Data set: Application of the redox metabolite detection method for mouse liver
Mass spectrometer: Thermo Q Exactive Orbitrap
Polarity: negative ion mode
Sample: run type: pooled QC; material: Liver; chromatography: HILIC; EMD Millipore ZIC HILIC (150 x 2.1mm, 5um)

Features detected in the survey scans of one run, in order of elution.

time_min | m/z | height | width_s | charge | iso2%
13.64 | 90.028 | 1.7e4 | 11 | - | -
13.68 | 96.977 | 5.7e4 | 9 | - | -
13.68 | 296.883 | 3.5e4 | 44 | - | -
13.68 | 109.041 | 3.1e4 | 30 | - | -
13.68 | 207.139 | 2.5e4 | 13 | - | -
13.68 | 119.050 | 2.1e4 | 20 | - | -
13.68 | 234.933 | 1.9e4 | 13 | - | -
13.68 | 253.145 | 1.6e4 | 9 | - | -
13.71 | 394.852 | 4.2e4 | 89 | - | -
13.71 | 197.958 | 1.9e4 | 33 | - | -
13.71 | 150.938 | 1.8e4 | 20 | - | -
13.71 | 153.056 | 1.7e4 | 45 | - | -
13.71 | 286.923 | 1.6e4 | 9 | - | -
13.75 | 83.050 | 1.6e4 | 13 | - | -
13.79 | 74.994 | 4.6e4 | 481 | - | -
13.79 | 180.990 | 2.7e4 | 89 | - | -
13.79 | 192.920 | 2.4e4 | 21 | - | -
13.82 | 96.978 | 6.3e4 | 20 | - | -
13.82 | 310.878 | 3.4e4 | 34 | - | -
13.82 | 309.174 | 2.0e4 | 17 | - | -
13.82 | 141.020 | 1.8e4 | 15 | - | -
13.82 | 192.103 | 1.8e4 | 9 | - | -
13.86 | 198.954 | 5.9e4 | 384 | - | -
13.86 | 97.030 | 2.1e4 | 48 | - | -
13.90 | 235.905 | 3.4e4 | 11 | - | -
13.90 | 93.019 | 2.7e4 | 15 | - | -
13.90 | 163.077 | 2.5e4 | 26 | - | -
13.90 | 166.041 | 2.0e4 | 41 | - | -
13.90 | 139.015 | 1.7e4 | 34 | - | -
13.93 | 169.992 | 1.2e5 | 20 | - | -
13.93 | 145.014 | 9.6e4 | 9 | - | -
13.93 | 191.020 | 8.2e4 | 9 | - | -
13.93 | 295.886 | 7.4e4 | 5 | - | -
13.93 | 503.055 | 6.1e4 | 7 | - | -
13.93 | 297.883 | 5.5e4 | 5 | - | -
13.93 | 213.982 | 4.8e4 | 27 | - | -
13.93 | 134.047 | 4.3e4 | 16 | - | -
13.93 | 426.938 | 3.8e4 | 7 | - | -
13.93 | 416.948 | 3.5e4 | 5 | - | -
13.93 | 113.036 | 2.4e4 | 10 | - | -
13.93 | 213.150 | 2.2e4 | 43 | - | -
13.93 | 169.098 | 2.1e4 | 51 | - | -
13.93 | 133.014 | 1.8e4 | 15 | - | -
13.97 | 117.056 | 3.7e4 | 31 | - | -
13.97 | 164.940 | 2.5e4 | 134 | - | -
13.97 | 126.020 | 1.9e4 | 68 | - | -
13.97 | 140.036 | 1.9e4 | 25 | - | -
13.97 | 127.004 | 1.6e4 | 8 | - | -
14.00 | 188.955 | 2.7e4 | 63 | - | -
14.00 | 141.056 | 2.3e4 | 20 | - | -
14.00 | 86.025 | 2.1e4 | 90 | - | -
14.00 | 130.051 | 2.0e4 | 8 | - | -
14.00 | 153.031 | 1.8e4 | 10 | - | -
14.00 | 197.082 | 1.7e4 | 13 | - | -
14.03 | 111.009 | 6.5e4 | 173 | - | -
14.03 | 225.186 | 2.1e4 | 5 | - | -
14.03 | 150.938 | 1.9e4 | 15 | - | -
14.03 | 165.031 | 1.6e4 | 8 | - | -
14.03 | 201.077 | 1.6e4 | 17 | - | -
14.05 | 140.966 | 5.0e4 | 290 | - | -
14.05 | 154.088 | 2.7e4 | 174 | - | -
14.05 | 211.134 | 2.5e4 | 65 | - | -
14.05 | 145.087 | 2.3e4 | 110 | - | -
14.05 | 158.976 | 2.0e4 | 22 | - | -
14.05 | 225.150 | 1.8e4 | 6 | - | -
14.08 | 185.091 | 2.4e4 | 18 | - | -
14.08 | 167.108 | 1.6e4 | 40 | - | -
14.08 | 215.093 | 1.6e4 | 8 | - | -
14.11 | 185.118 | 4.2e4 | 35 | - | -
14.13 | 108.022 | 1.6e4 | 9 | - | -
14.13 | 410.837 | 1.6e4 | 8 | - | -
14.16 | 207.139 | 2.0e4 | 17 | - | -
14.16 | 160.062 | 1.6e4 | 14 | - | -
14.18 | 236.174 | 1.8e4 | 9 | - | -
14.21 | 96.977 | 6.1e4 | 8 | - | -
14.21 | 235.905 | 2.1e4 | 8 | - | -
14.21 | 118.009 | 1.6e4 | 14 | - | -
14.23 | 162.093 | 2.5e4 | 47 | - | -
14.23 | 173.118 | 2.0e4 | 6 | - | -
14.23 | 123.045 | 1.9e4 | 91 | - | -
14.26 | 134.048 | 3.4e4 | 12 | - | -
14.26 | 224.916 | 2.4e4 | 10 | - | -
14.26 | 149.010 | 2.0e4 | 18 | - | -
14.26 | 150.938 | 2.0e4 | 8 | - | -
14.26 | 291.160 | 1.9e4 | 5 | - | -
14.26 | 162.983 | 1.8e4 | 6 | - | -
14.26 | 176.942 | 1.7e4 | 46 | - | -
14.26 | 183.139 | 1.7e4 | 15 | - | -
14.28 | 96.977 | 6.7e4 | 6 | - | -
14.28 | 114.020 | 2.8e4 | 74 | - | -
14.28 | 197.958 | 1.8e4 | 11 | - | -
14.28 | 109.030 | 1.6e4 | 8 | - | -
14.31 | 96.009 | 2.6e4 | 50 | - | -
14.31 | 227.129 | 1.9e4 | 9 | - | -
14.31 | 255.901 | 1.8e4 | 8 | - | -
14.33 | 213.143 | 2.4e4 | 42 | - | -
14.33 | 118.918 | 2.3e4 | 21 | - | -
14.33 | 139.077 | 2.1e4 | 34 | - | -
14.33 | 212.075 | 2.1e4 | 113 | - | -
14.33 | 163.004 | 1.6e4 | 12 | - | -
